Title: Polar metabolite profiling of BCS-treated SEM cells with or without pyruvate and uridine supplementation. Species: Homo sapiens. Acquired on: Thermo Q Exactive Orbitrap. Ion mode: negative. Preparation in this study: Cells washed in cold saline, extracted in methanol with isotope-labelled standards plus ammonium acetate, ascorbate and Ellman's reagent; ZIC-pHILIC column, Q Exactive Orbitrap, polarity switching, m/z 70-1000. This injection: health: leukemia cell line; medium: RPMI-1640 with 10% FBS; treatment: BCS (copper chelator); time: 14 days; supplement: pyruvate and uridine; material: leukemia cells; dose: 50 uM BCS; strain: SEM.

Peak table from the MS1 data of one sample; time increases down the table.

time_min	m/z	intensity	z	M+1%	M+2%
8.11	222.981	9.3e4	-	-	-
8.11	431.030	6.5e4	-	-	-
8.11	421.074	5.8e4	-	-	-
8.11	364.060	5.6e4	-	-	-
8.13	373.063	3.0e5	-	-	-
8.14	195.051	4.3e5	-	-	-
8.14	163.018	4.2e5	-	-	-
8.14	195.811	3.4e5	-	-	-
8.14	353.037	2.3e5	-	-	-
8.14	163.034	2.1e5	-	-	-
8.14	173.082	1.6e5	-	-	-
8.14	365.013	1.0e5	-	-	-
8.14	172.025	1.0e5	-	-	-
8.14	535.053	6.9e4	-	-	-
8.14	405.007	6.8e4	-	-	-
8.16	349.039	7.1e5	-	-	-
8.16	374.113	6.9e4	-	-	-
8.16	211.001	5.8e5	-	-	-
8.16	329.073	2.5e5	-	-	-
8.16	395.044	1.2e5	-	-	-
8.16	201.052	1.1e5	-	-	-
8.16	329.062	1.0e5	-	-	-
8.16	351.056	8.8e4	-	-	-
8.16	366.057	6.0e4	-	-	-
8.18	338.078	1.1e5	-	-	-
8.18	293.069	5.7e4	-	-	-
8.19	308.067	1.3e6	-	-	-
8.19	336.062	1.0e6	-	-	-
8.19	356.055	7.1e5	1	22	-
8.19	339.075	6.2e5	1	12	3
8.19	263.058	4.9e5	1	5	-
8.19	380.986	4.2e5	1	12	-
8.19	341.019	3.5e5	1	8	-
8.19	299.062	3.0e5	-	-	-
8.19	418.996	1.2e5	-	-	-
8.19	133.014	1.2e5	-	-	-
8.19	160.842	1.1e5	-	-	-
8.19	366.970	8.7e4	-	-	-
8.19	358.071	6.2e4	-	-	-
8.19	352.016	6.1e4	-	-	-
8.19	312.172	5.5e4	-	-	-
8.21	87.009	1.3e6	-	-	-
8.21	75.009	1.1e6	-	-	-
8.21	213.982	6.8e5	-	-	-
8.21	376.050	1.9e5	-	-	-
8.21	181.072	1.1e5	-	-	-
8.21	431.057	1.1e5	-	-	-
8.21	317.015	1.1e5	-	-	-
8.21	166.015	1.1e5	-	-	-
8.21	326.073	9.7e4	-	-	-
8.21	247.027	6.8e4	-	-	-
8.21	343.034	5.8e4	-	-	-
8.21	238.007	5.4e4	-	-	-
8.23	352.070	2.2e5	-	-	-
8.23	664.987	9.5e4	-	-	-
8.24	112.988	9.9e5	-	-	-
8.24	71.014	7.3e5	-	-	-
8.24	177.041	6.8e5	-	-	-
8.24	357.068	2.9e5	-	-	-
8.24	350.054	2.6e5	-	-	-
8.24	313.023	2.0e5	1	18	-
8.24	317.994	2.0e5	-	-	-
8.24	352.057	2.0e5	-	-	-
8.24	230.067	1.4e5	-	-	-
8.24	437.071	1.3e5	-	-	-
8.24	353.090	1.2e5	-	-	-
8.24	563.043	1.2e5	-	-	-
8.24	643.006	1.1e5	-	-	-
8.24	189.021	1.1e5	-	-	-
8.24	349.058	1.0e5	-	-	-
8.24	226.905	8.7e4	-	-	-
8.24	269.014	8.5e4	-	-	-
8.24	382.983	8.1e4	-	-	-
8.24	513.076	7.8e4	-	-	-
8.24	338.973	7.7e4	-	-	-
8.24	163.078	7.6e4	-	-	-
8.24	589.032	7.2e4	-	-	-
8.24	435.055	7.2e4	-	-	-
8.24	403.556	7.1e4	-	-	-
8.24	660.980	6.7e4	-	-	-
8.24	389.067	6.5e4	-	-	-
8.24	315.057	5.9e4	-	-	-
8.26	567.050	2.5e5	1	25	-
8.26	228.009	7.6e5	-	-	-
8.26	239.003	2.7e5	-	-	-
8.26	152.996	2.2e5	-	-	-
8.26	342.980	2.2e5	-	-	-
8.26	185.969	2.0e5	-	-	-
8.26	318.986	1.8e5	-	-	-
8.26	808.122	1.8e5	-	-	-
8.26	185.987	1.4e5	-	-	-
8.26	356.999	1.1e5	-	-	-
8.26	198.986	1.0e5	-	-	-
8.26	291.023	9.6e4	-	-	-
8.26	534.022	7.8e4	-	-	-
8.26	438.968	7.6e4	-	-	-
8.26	248.054	7.5e4	-	-	-
8.26	303.002	7.4e4	-	-	-
8.26	491.093	7.3e4	-	-	-
8.26	291.160	6.7e4	-	-	-
